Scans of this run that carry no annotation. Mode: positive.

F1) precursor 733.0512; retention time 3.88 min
x:115.036; rel_int:131 | x:131.001; rel_int:266 | x:149.013; rel_int:158 | x:151.005; rel_int:20 | x:167.022; rel_int:43 | x:283.161; rel_int:24 | x:376.734; rel_int:24 | x:377.017; rel_int:267 | x:386.022; rel_int:23 | x:602.025; rel_int:65 | x:622.029; rel_int:604 | x:623.030; rel_int:69 | x:641.000; rel_int:33 | x:644.011; rel_int:999 | x:645.014; rel_int:100

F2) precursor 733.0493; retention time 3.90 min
x:115.035; rel_int:150 | x:131.001; rel_int:174 | x:149.012; rel_int:130 | x:167.022; rel_int:57 | x:376.766; rel_int:23 | x:377.015; rel_int:257 | x:386.022; rel_int:38 | x:397.033; rel_int:17 | x:602.020; rel_int:58 | x:622.030; rel_int:620 | x:623.034; rel_int:81 | x:624.039; rel_int:19 | x:641.004; rel_int:25 | x:644.011; rel_int:999 | x:645.012; rel_int:99 | x:677.990; rel_int:21

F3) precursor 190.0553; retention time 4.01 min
x:72.937; rel_int:45 | x:104.048; rel_int:65 | x:121.010; rel_int:45 | x:130.061; rel_int:93 | x:148.020; rel_int:323 | x:155.055; rel_int:74 | x:156.069; rel_int:122 | x:157.077; rel_int:109 | x:158.077; rel_int:38 | x:162.036; rel_int:206 | x:164.034; rel_int:44 | x:172.020; rel_int:124 | x:173.026; rel_int:43 | x:174.024; rel_int:999 | x:175.028; rel_int:111 | x:176.019; rel_int:84 | x:187.030; rel_int:48 | x:188.038; rel_int:35

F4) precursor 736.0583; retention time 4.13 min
x:115.037; rel_int:81 | x:131.000; rel_int:188 | x:149.012; rel_int:127 | x:151.005; rel_int:23 | x:167.022; rel_int:32 | x:377.015; rel_int:148 | x:386.018; rel_int:24 | x:602.024; rel_int:61 | x:622.026; rel_int:336 | x:623.030; rel_int:73 | x:644.009; rel_int:999 | x:645.014; rel_int:113 | x:646.014; rel_int:27

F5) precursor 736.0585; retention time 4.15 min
x:112.991; rel_int:23 | x:115.035; rel_int:105 | x:131.000; rel_int:188 | x:132.006; rel_int:25 | x:149.011; rel_int:137 | x:167.021; rel_int:51 | x:377.017; rel_int:163 | x:582.016; rel_int:31 | x:602.022; rel_int:87 | x:622.027; rel_int:528 | x:623.033; rel_int:97 | x:641.003; rel_int:19 | x:644.010; rel_int:999 | x:645.014; rel_int:149 | x:646.005; rel_int:30

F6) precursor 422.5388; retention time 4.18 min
x:58.962; rel_int:49 | x:98.975; rel_int:94 | x:100.991; rel_int:50 | x:112.991; rel_int:183 | x:120.976; rel_int:49 | x:131.001; rel_int:999 | x:149.012; rel_int:728 | x:167.023; rel_int:185 | x:247.932; rel_int:42 | x:297.988; rel_int:43 | x:331.953; rel_int:58 | x:333.950; rel_int:41 | x:373.961; rel_int:62 | x:391.974; rel_int:40 | x:393.972; rel_int:103 | x:395.966; rel_int:45 | x:413.977; rel_int:122 | x:415.970; rel_int:100

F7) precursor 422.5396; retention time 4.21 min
x:58.962; rel_int:50 | x:86.975; rel_int:44 | x:98.975; rel_int:111 | x:100.990; rel_int:66 | x:112.989; rel_int:118 | x:116.985; rel_int:43 | x:131.001; rel_int:999 | x:149.011; rel_int:624 | x:167.022; rel_int:223 | x:269.934; rel_int:38 | x:276.980; rel_int:38 | x:311.946; rel_int:52 | x:331.952; rel_int:83 | x:351.960; rel_int:104 | x:353.953; rel_int:37 | x:393.966; rel_int:125 | x:413.976; rel_int:62 | x:415.970; rel_int:93

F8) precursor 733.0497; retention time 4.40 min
x:115.036; rel_int:147 | x:131.001; rel_int:232 | x:149.011; rel_int:174 | x:151.010; rel_int:35 | x:167.023; rel_int:59 | x:377.016; rel_int:220 | x:378.020; rel_int:26 | x:602.018; rel_int:80 | x:622.028; rel_int:660 | x:623.035; rel_int:93 | x:641.006; rel_int:41 | x:644.010; rel_int:999 | x:645.016; rel_int:68

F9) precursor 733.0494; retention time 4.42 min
x:115.037; rel_int:113 | x:131.000; rel_int:380 | x:149.011; rel_int:239 | x:167.020; rel_int:48 | x:223.048; rel_int:66 | x:377.016; rel_int:217 | x:602.011; rel_int:49 | x:622.030; rel_int:856 | x:623.029; rel_int:121 | x:644.008; rel_int:999 | x:645.009; rel_int:97

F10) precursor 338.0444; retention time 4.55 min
x:112.993; rel_int:37 | x:131.002; rel_int:866 | x:149.012; rel_int:757 | x:151.008; rel_int:999 | x:155.000; rel_int:57 | x:167.022; rel_int:145 | x:169.019; rel_int:371 | x:171.027; rel_int:44 | x:244.993; rel_int:237 | x:263.004; rel_int:176

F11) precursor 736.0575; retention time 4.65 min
x:115.035; rel_int:137 | x:131.001; rel_int:100 | x:149.012; rel_int:109 | x:167.023; rel_int:47 | x:377.020; rel_int:100 | x:602.019; rel_int:32 | x:622.029; rel_int:255 | x:623.033; rel_int:89 | x:644.011; rel_int:999 | x:645.012; rel_int:141 | x:646.014; rel_int:22

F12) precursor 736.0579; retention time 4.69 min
x:115.036; rel_int:147 | x:131.000; rel_int:117 | x:149.010; rel_int:119 | x:151.005; rel_int:34 | x:167.025; rel_int:37 | x:377.016; rel_int:181 | x:602.027; rel_int:40 | x:622.027; rel_int:448 | x:623.026; rel_int:71 | x:640.996; rel_int:25 | x:644.012; rel_int:999 | x:645.016; rel_int:146

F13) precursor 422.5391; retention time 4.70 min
x:58.962; rel_int:33 | x:86.974; rel_int:44 | x:98.973; rel_int:87 | x:100.992; rel_int:45 | x:112.990; rel_int:119 | x:131.001; rel_int:999 | x:134.991; rel_int:34 | x:149.011; rel_int:851 | x:151.007; rel_int:31 | x:167.022; rel_int:219 | x:245.938; rel_int:31 | x:287.945; rel_int:39 | x:289.940; rel_int:32 | x:331.955; rel_int:52 | x:373.962; rel_int:48 | x:393.966; rel_int:111 | x:413.991; rel_int:40 | x:415.971; rel_int:39

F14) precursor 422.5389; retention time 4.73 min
x:82.982; rel_int:41 | x:98.975; rel_int:125 | x:112.989; rel_int:165 | x:116.987; rel_int:53 | x:131.001; rel_int:999 | x:149.011; rel_int:704 | x:167.022; rel_int:180 | x:274.932; rel_int:48 | x:292.920; rel_int:39 | x:331.951; rel_int:95 | x:333.950; rel_int:40 | x:351.960; rel_int:43 | x:353.959; rel_int:38 | x:373.967; rel_int:65 | x:377.011; rel_int:49 | x:393.973; rel_int:82 | x:413.972; rel_int:61 | x:415.974; rel_int:66

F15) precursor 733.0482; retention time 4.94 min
x:115.036; rel_int:74 | x:131.000; rel_int:151 | x:149.011; rel_int:177 | x:151.009; rel_int:62 | x:167.021; rel_int:69 | x:377.016; rel_int:259 | x:386.020; rel_int:39 | x:602.019; rel_int:48 | x:622.027; rel_int:561 | x:623.033; rel_int:51 | x:644.010; rel_int:999 | x:645.010; rel_int:121

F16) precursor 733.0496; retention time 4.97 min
x:115.036; rel_int:100 | x:131.001; rel_int:128 | x:149.012; rel_int:178 | x:377.016; rel_int:132 | x:386.023; rel_int:53 | x:602.029; rel_int:59 | x:622.029; rel_int:462 | x:623.033; rel_int:68 | x:641.001; rel_int:27 | x:644.012; rel_int:999 | x:645.011; rel_int:61

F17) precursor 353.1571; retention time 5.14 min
x:131.002; rel_int:128 | x:149.009; rel_int:85 | x:166.981; rel_int:46 | x:167.022; rel_int:40 | x:168.975; rel_int:36 | x:184.988; rel_int:52 | x:223.047; rel_int:119 | x:259.024; rel_int:45 | x:267.119; rel_int:17 | x:353.156; rel_int:999

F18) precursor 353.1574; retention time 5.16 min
x:131.001; rel_int:257 | x:149.011; rel_int:208 | x:166.978; rel_int:57 | x:167.021; rel_int:95 | x:168.978; rel_int:43 | x:184.988; rel_int:93 | x:223.049; rel_int:148 | x:259.029; rel_int:41 | x:353.157; rel_int:999

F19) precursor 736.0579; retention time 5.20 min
x:115.036; rel_int:101 | x:131.000; rel_int:186 | x:149.013; rel_int:97 | x:167.023; rel_int:63 | x:377.015; rel_int:115 | x:602.019; rel_int:46 | x:622.028; rel_int:355 | x:623.030; rel_int:55 | x:641.002; rel_int:28 | x:644.010; rel_int:999 | x:645.013; rel_int:124 | x:646.021; rel_int:36 | x:679.986; rel_int:25

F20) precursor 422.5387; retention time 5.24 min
x:58.961; rel_int:54 | x:82.979; rel_int:41 | x:98.975; rel_int:96 | x:100.990; rel_int:65 | x:112.990; rel_int:121 | x:131.001; rel_int:999 | x:132.003; rel_int:40 | x:149.012; rel_int:721 | x:150.013; rel_int:47 | x:151.011; rel_int:54 | x:167.020; rel_int:117 | x:318.994; rel_int:45 | x:331.953; rel_int:63 | x:373.962; rel_int:54 | x:377.018; rel_int:47 | x:393.970; rel_int:127 | x:413.979; rel_int:51 | x:415.966; rel_int:98

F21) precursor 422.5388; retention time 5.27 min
x:58.960; rel_int:43 | x:98.974; rel_int:118 | x:100.988; rel_int:79 | x:112.989; rel_int:165 | x:131.001; rel_int:999 | x:134.992; rel_int:62 | x:149.012; rel_int:588 | x:150.016; rel_int:61 | x:167.021; rel_int:202 | x:223.049; rel_int:59 | x:245.938; rel_int:48 | x:289.944; rel_int:68 | x:331.953; rel_int:94 | x:351.958; rel_int:79 | x:373.964; rel_int:48 | x:393.975; rel_int:67 | x:413.976; rel_int:65 | x:415.976; rel_int:91

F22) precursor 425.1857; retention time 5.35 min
x:58.962; rel_int:52 | x:98.975; rel_int:144 | x:112.990; rel_int:109 | x:119.000; rel_int:66 | x:131.000; rel_int:999 | x:132.996; rel_int:43 | x:149.012; rel_int:776 | x:151.007; rel_int:70 | x:167.022; rel_int:238 | x:289.941; rel_int:56 | x:308.992; rel_int:44 | x:313.092; rel_int:54 | x:321.137; rel_int:104 | x:331.949; rel_int:89 | x:393.971; rel_int:131 | x:395.971; rel_int:44 | x:413.981; rel_int:89 | x:415.970; rel_int:127

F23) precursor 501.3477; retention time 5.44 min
x:418.276; rel_int:215 | x:444.287; rel_int:82 | x:501.349; rel_int:999

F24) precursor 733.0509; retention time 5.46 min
x:115.035; rel_int:125 | x:131.001; rel_int:136 | x:149.011; rel_int:161 | x:151.007; rel_int:40 | x:167.022; rel_int:39 | x:184.074; rel_int:40 | x:377.020; rel_int:153 | x:386.028; rel_int:29 | x:602.024; rel_int:55 | x:622.029; rel_int:366 | x:623.026; rel_int:79 | x:644.011; rel_int:999 | x:645.016; rel_int:93

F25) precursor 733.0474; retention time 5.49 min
x:115.038; rel_int:37 | x:131.001; rel_int:156 | x:149.011; rel_int:87 | x:151.007; rel_int:43 | x:167.021; rel_int:63 | x:184.072; rel_int:70 | x:377.017; rel_int:173 | x:602.021; rel_int:58 | x:622.028; rel_int:420 | x:623.034; rel_int:86 | x:644.010; rel_int:999 | x:645.020; rel_int:63

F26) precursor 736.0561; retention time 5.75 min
x:115.037; rel_int:59 | x:131.001; rel_int:87 | x:149.010; rel_int:82 | x:151.007; rel_int:33 | x:169.018; rel_int:42 | x:184.077; rel_int:36 | x:377.018; rel_int:108 | x:602.025; rel_int:55 | x:622.030; rel_int:206 | x:623.031; rel_int:61 | x:644.010; rel_int:999 | x:645.011; rel_int:143 | x:646.010; rel_int:30

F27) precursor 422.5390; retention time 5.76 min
x:58.961; rel_int:46 | x:98.976; rel_int:121 | x:100.991; rel_int:61 | x:112.989; rel_int:96 | x:131.001; rel_int:999 | x:132.003; rel_int:70 | x:134.995; rel_int:47 | x:149.011; rel_int:708 | x:150.014; rel_int:50 | x:153.011; rel_int:52 | x:167.021; rel_int:198 | x:297.993; rel_int:41 | x:309.954; rel_int:57 | x:331.951; rel_int:60 | x:333.949; rel_int:45 | x:393.970; rel_int:65 | x:413.977; rel_int:45 | x:415.973; rel_int:62

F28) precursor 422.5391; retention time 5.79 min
x:98.974; rel_int:90 | x:100.990; rel_int:57 | x:112.991; rel_int:170 | x:116.985; rel_int:53 | x:118.998; rel_int:47 | x:131.001; rel_int:999 | x:149.011; rel_int:800 | x:151.010; rel_int:46 | x:167.023; rel_int:254 | x:204.973; rel_int:49 | x:267.938; rel_int:46 | x:268.988; rel_int:46 | x:328.998; rel_int:97 | x:331.953; rel_int:51 | x:377.018; rel_int:70 | x:393.969; rel_int:150 | x:413.980; rel_int:80 | x:415.974; rel_int:82

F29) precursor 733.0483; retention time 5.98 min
x:115.035; rel_int:139 | x:131.000; rel_int:156 | x:149.011; rel_int:70 | x:151.005; rel_int:41 | x:184.073; rel_int:92 | x:377.017; rel_int:167 | x:602.029; rel_int:48 | x:622.031; rel_int:272 | x:623.026; rel_int:63 | x:644.011; rel_int:999 | x:645.014; rel_int:103

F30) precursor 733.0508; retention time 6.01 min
x:115.036; rel_int:135 | x:131.002; rel_int:121 | x:149.010; rel_int:142 | x:184.071; rel_int:70 | x:377.017; rel_int:110 | x:602.031; rel_int:55 | x:622.034; rel_int:398 | x:623.036; rel_int:60 | x:644.011; rel_int:999 | x:645.017; rel_int:56

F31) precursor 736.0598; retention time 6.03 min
x:115.035; rel_int:121 | x:131.001; rel_int:160 | x:149.011; rel_int:74 | x:151.007; rel_int:34 | x:184.073; rel_int:117 | x:377.023; rel_int:85 | x:602.020; rel_int:44 | x:622.031; rel_int:315 | x:644.011; rel_int:999 | x:645.017; rel_int:189 | x:646.029; rel_int:35

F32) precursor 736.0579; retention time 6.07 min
x:115.037; rel_int:95 | x:131.001; rel_int:97 | x:149.010; rel_int:53 | x:167.021; rel_int:23 | x:184.072; rel_int:49 | x:377.017; rel_int:105 | x:622.028; rel_int:152 | x:623.028; rel_int:35 | x:644.010; rel_int:999 | x:645.013; rel_int:161 | x:646.010; rel_int:22

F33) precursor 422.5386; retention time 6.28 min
x:98.975; rel_int:97 | x:112.991; rel_int:140 | x:131.000; rel_int:999 | x:149.011; rel_int:778 | x:151.010; rel_int:78 | x:167.022; rel_int:220 | x:247.927; rel_int:59 | x:274.934; rel_int:71 | x:287.949; rel_int:65 | x:289.941; rel_int:71 | x:290.007; rel_int:56 | x:331.955; rel_int:55 | x:373.966; rel_int:58 | x:377.019; rel_int:62 | x:393.970; rel_int:109 | x:395.966; rel_int:55 | x:413.982; rel_int:82 | x:415.980; rel_int:63

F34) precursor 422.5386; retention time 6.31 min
x:56.965; rel_int:44 | x:98.976; rel_int:47 | x:112.990; rel_int:63 | x:116.985; rel_int:44 | x:131.001; rel_int:999 | x:132.002; rel_int:55 | x:148.900; rel_int:41 | x:149.012; rel_int:587 | x:167.023; rel_int:202 | x:289.944; rel_int:75 | x:291.939; rel_int:45 | x:309.984; rel_int:45 | x:311.948; rel_int:42 | x:331.954; rel_int:64 | x:373.964; rel_int:41 | x:393.969; rel_int:83 | x:408.844; rel_int:56 | x:413.979; rel_int:102

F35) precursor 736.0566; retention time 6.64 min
x:115.036; rel_int:103 | x:131.000; rel_int:111 | x:149.011; rel_int:72 | x:184.074; rel_int:340 | x:377.018; rel_int:72 | x:622.027; rel_int:249 | x:623.040; rel_int:53 | x:644.009; rel_int:999 | x:645.011; rel_int:219

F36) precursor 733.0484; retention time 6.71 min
x:115.037; rel_int:128 | x:131.002; rel_int:80 | x:149.015; rel_int:63 | x:184.072; rel_int:896 | x:377.015; rel_int:53 | x:622.025; rel_int:253 | x:644.009; rel_int:999 | x:645.016; rel_int:82

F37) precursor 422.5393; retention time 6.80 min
x:58.960; rel_int:57 | x:98.975; rel_int:64 | x:100.989; rel_int:51 | x:112.991; rel_int:116 | x:131.001; rel_int:999 | x:146.981; rel_int:98 | x:149.011; rel_int:720 | x:167.021; rel_int:204 | x:221.055; rel_int:61 | x:288.982; rel_int:53 | x:312.951; rel_int:75 | x:321.143; rel_int:194 | x:331.959; rel_int:86 | x:351.959; rel_int:82 | x:393.967; rel_int:120 | x:413.972; rel_int:65 | x:415.968; rel_int:91 | x:420.195; rel_int:59

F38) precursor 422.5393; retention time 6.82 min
x:98.977; rel_int:116 | x:100.991; rel_int:97 | x:112.989; rel_int:130 | x:131.000; rel_int:999 | x:149.010; rel_int:471 | x:150.016; rel_int:57 | x:167.021; rel_int:159 | x:247.930; rel_int:50 | x:288.987; rel_int:48 | x:393.972; rel_int:78 | x:413.980; rel_int:68

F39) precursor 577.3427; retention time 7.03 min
x:118.064; rel_int:106 | x:191.142; rel_int:419 | x:192.148; rel_int:47 | x:212.107; rel_int:81 | x:224.108; rel_int:115 | x:268.169; rel_int:434 | x:269.171; rel_int:109 | x:280.168; rel_int:285 | x:281.172; rel_int:82 | x:306.147; rel_int:23 | x:346.183; rel_int:87 | x:402.242; rel_int:492 | x:403.248; rel_int:91 | x:404.247; rel_int:42 | x:458.304; rel_int:999 | x:459.307; rel_int:358 | x:460.310; rel_int:55 | x:577.342; rel_int:695

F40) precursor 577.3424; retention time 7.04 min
x:118.066; rel_int:87 | x:191.141; rel_int:555 | x:192.144; rel_int:115 | x:212.105; rel_int:63 | x:213.113; rel_int:32 | x:224.107; rel_int:215 | x:268.168; rel_int:478 | x:269.174; rel_int:80 | x:280.169; rel_int:408 | x:281.174; rel_int:62 | x:346.178; rel_int:78 | x:347.182; rel_int:28 | x:402.243; rel_int:480 | x:403.244; rel_int:152 | x:458.306; rel_int:999 | x:459.309; rel_int:370 | x:577.341; rel_int:750

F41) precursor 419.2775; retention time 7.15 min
x:98.975; rel_int:13 | x:131.000; rel_int:78 | x:149.011; rel_int:54 | x:167.018; rel_int:17 | x:293.136; rel_int:45 | x:393.972; rel_int:17 | x:419.277; rel_int:999

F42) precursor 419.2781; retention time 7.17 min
x:82.979; rel_int:35 | x:131.000; rel_int:287 | x:149.011; rel_int:184 | x:167.023; rel_int:43 | x:293.137; rel_int:43 | x:393.968; rel_int:55 | x:413.979; rel_int:41 | x:415.969; rel_int:35 | x:419.277; rel_int:999

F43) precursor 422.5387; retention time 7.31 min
x:98.977; rel_int:155 | x:112.988; rel_int:140 | x:131.001; rel_int:999 | x:149.010; rel_int:764 | x:167.024; rel_int:263 | x:312.944; rel_int:141 | x:331.956; rel_int:190 | x:377.014; rel_int:119 | x:393.973; rel_int:127

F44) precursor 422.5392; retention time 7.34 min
x:98.976; rel_int:126 | x:112.988; rel_int:97 | x:131.001; rel_int:999 | x:149.013; rel_int:961 | x:150.015; rel_int:123 | x:167.021; rel_int:235 | x:331.952; rel_int:146 | x:393.980; rel_int:131

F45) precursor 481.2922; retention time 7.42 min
x:379.223; rel_int:151 | x:380.231; rel_int:38 | x:481.294; rel_int:999

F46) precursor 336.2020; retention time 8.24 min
x:108.081; rel_int:48 | x:131.001; rel_int:63 | x:134.095; rel_int:40 | x:144.078; rel_int:55 | x:146.082; rel_int:83 | x:149.008; rel_int:41 | x:151.005; rel_int:48 | x:159.091; rel_int:99 | x:160.096; rel_int:78 | x:161.106; rel_int:999 | x:162.110; rel_int:162 | x:163.108; rel_int:35 | x:277.097; rel_int:134 | x:321.146; rel_int:60 | x:333.159; rel_int:145

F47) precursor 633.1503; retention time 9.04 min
x:73.045; rel_int:28 | x:223.061; rel_int:55 | x:224.059; rel_int:28 | x:225.062; rel_int:63 | x:226.058; rel_int:32 | x:281.048; rel_int:37 | x:285.005; rel_int:63 | x:287.007; rel_int:30 | x:300.065; rel_int:52 | x:301.063; rel_int:34 | x:355.068; rel_int:86 | x:356.071; rel_int:68 | x:357.066; rel_int:123 | x:361.027; rel_int:38 | x:633.150; rel_int:999

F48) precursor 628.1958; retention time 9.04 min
x:223.063; rel_int:578 | x:224.064; rel_int:132 | x:225.042; rel_int:214 | x:266.997; rel_int:130 | x:281.051; rel_int:271 | x:285.008; rel_int:441 | x:286.009; rel_int:102 | x:299.061; rel_int:575 | x:300.065; rel_int:134 | x:301.060; rel_int:108 | x:355.070; rel_int:999 | x:356.072; rel_int:554 | x:357.073; rel_int:204 | x:359.030; rel_int:217 | x:371.102; rel_int:194 | x:372.101; rel_int:103 | x:429.086; rel_int:96 | x:625.035; rel_int:93

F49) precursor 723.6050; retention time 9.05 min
x:184.072; rel_int:25 | x:723.602; rel_int:999

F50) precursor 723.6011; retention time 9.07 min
x:184.073; rel_int:28 | x:723.602; rel_int:999

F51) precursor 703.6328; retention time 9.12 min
x:145.101; rel_int:34 | x:184.073; rel_int:355 | x:185.077; rel_int:54 | x:355.302; rel_int:62 | x:384.325; rel_int:548 | x:385.331; rel_int:123 | x:386.337; rel_int:30 | x:401.348; rel_int:233 | x:665.599; rel_int:143 | x:666.605; rel_int:91 | x:667.603; rel_int:29 | x:703.634; rel_int:999

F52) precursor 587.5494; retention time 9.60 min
x:558.013; rel_int:75 | x:587.549; rel_int:999

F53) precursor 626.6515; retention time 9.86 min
x:190.902; rel_int:28 | x:284.814; rel_int:33 | x:289.945; rel_int:30 | x:331.949; rel_int:31 | x:476.996; rel_int:37 | x:477.995; rel_int:35 | x:478.990; rel_int:54 | x:479.989; rel_int:25 | x:540.003; rel_int:54 | x:541.009; rel_int:109 | x:542.010; rel_int:42 | x:558.014; rel_int:31 | x:559.021; rel_int:46 | x:560.032; rel_int:32 | x:622.026; rel_int:35 | x:623.034; rel_int:999 | x:624.035; rel_int:586 | x:625.038; rel_int:69

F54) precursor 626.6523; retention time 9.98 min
x:190.899; rel_int:52 | x:289.947; rel_int:39 | x:393.967; rel_int:32 | x:394.971; rel_int:28 | x:395.973; rel_int:29 | x:456.998; rel_int:47 | x:476.996; rel_int:39 | x:478.005; rel_int:43 | x:478.989; rel_int:64 | x:479.987; rel_int:31 | x:540.005; rel_int:49 | x:541.007; rel_int:137 | x:542.009; rel_int:68 | x:559.020; rel_int:61 | x:622.025; rel_int:40 | x:623.032; rel_int:999 | x:624.034; rel_int:677 | x:625.033; rel_int:74

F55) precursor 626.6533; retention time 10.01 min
x:190.903; rel_int:43 | x:284.814; rel_int:28 | x:289.942; rel_int:41 | x:393.969; rel_int:45 | x:414.969; rel_int:25 | x:415.974; rel_int:36 | x:456.990; rel_int:40 | x:477.989; rel_int:24 | x:478.992; rel_int:60 | x:540.002; rel_int:40 | x:541.010; rel_int:101 | x:542.013; rel_int:58 | x:559.014; rel_int:68 | x:560.015; rel_int:31 | x:622.024; rel_int:53 | x:623.031; rel_int:999 | x:624.035; rel_int:717 | x:625.042; rel_int:106

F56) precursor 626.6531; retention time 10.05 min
x:125.990; rel_int:45 | x:190.904; rel_int:31 | x:191.902; rel_int:28 | x:289.939; rel_int:38 | x:351.964; rel_int:28 | x:393.975; rel_int:32 | x:415.965; rel_int:29 | x:456.988; rel_int:35 | x:477.995; rel_int:53 | x:478.989; rel_int:55 | x:540.009; rel_int:54 | x:541.005; rel_int:176 | x:542.005; rel_int:48 | x:559.020; rel_int:38 | x:622.029; rel_int:30 | x:623.033; rel_int:999 | x:624.032; rel_int:738 | x:625.035; rel_int:121

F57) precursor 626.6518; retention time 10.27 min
x:190.901; rel_int:46 | x:287.949; rel_int:26 | x:393.971; rel_int:34 | x:414.973; rel_int:27 | x:456.988; rel_int:43 | x:457.989; rel_int:26 | x:475.992; rel_int:29 | x:476.996; rel_int:32 | x:477.989; rel_int:47 | x:478.991; rel_int:42 | x:541.010; rel_int:129 | x:542.017; rel_int:69 | x:559.014; rel_int:61 | x:560.013; rel_int:25 | x:622.022; rel_int:41 | x:623.031; rel_int:999 | x:624.034; rel_int:736 | x:625.035; rel_int:76

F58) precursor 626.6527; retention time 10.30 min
x:190.903; rel_int:78 | x:287.947; rel_int:29 | x:331.955; rel_int:27 | x:394.974; rel_int:39 | x:413.973; rel_int:39 | x:415.970; rel_int:44 | x:455.983; rel_int:29 | x:476.995; rel_int:39 | x:477.992; rel_int:57 | x:478.988; rel_int:36 | x:541.011; rel_int:131 | x:542.014; rel_int:51 | x:559.027; rel_int:37 | x:560.020; rel_int:35 | x:622.026; rel_int:52 | x:623.029; rel_int:999 | x:624.034; rel_int:692 | x:625.036; rel_int:92

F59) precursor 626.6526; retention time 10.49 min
x:190.902; rel_int:91 | x:191.901; rel_int:30 | x:284.810; rel_int:21 | x:331.954; rel_int:31 | x:393.969; rel_int:28 | x:456.992; rel_int:33 | x:477.993; rel_int:29 | x:478.993; rel_int:57 | x:540.005; rel_int:48 | x:541.007; rel_int:151 | x:542.012; rel_int:41 | x:559.023; rel_int:50 | x:560.016; rel_int:27 | x:622.025; rel_int:41 | x:623.034; rel_int:999 | x:624.034; rel_int:628 | x:625.036; rel_int:56

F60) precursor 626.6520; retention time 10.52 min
x:190.901; rel_int:126 | x:191.904; rel_int:31 | x:331.951; rel_int:29 | x:393.971; rel_int:25 | x:395.967; rel_int:29 | x:456.988; rel_int:36 | x:477.000; rel_int:23 | x:477.989; rel_int:32 | x:478.995; rel_int:33 | x:540.003; rel_int:39 | x:541.011; rel_int:113 | x:542.016; rel_int:48 | x:559.019; rel_int:48 | x:560.021; rel_int:26 | x:622.032; rel_int:76 | x:623.031; rel_int:999 | x:624.035; rel_int:587 | x:625.033; rel_int:88

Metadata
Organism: Mus musculus
Mass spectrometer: maXis
Study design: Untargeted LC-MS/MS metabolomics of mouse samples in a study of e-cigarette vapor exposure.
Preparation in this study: Standard methanol extraction; Bruker maXis Impact, C18 reversed-phase UHPLC, positive-mode LC-MS/MS, 12 min gradient, 5 uL injection.
Sample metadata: extract: methanol; method: C18 reversed-phase UHPLC, positive mode, maXis Impact
Study: SEED - - E-cig
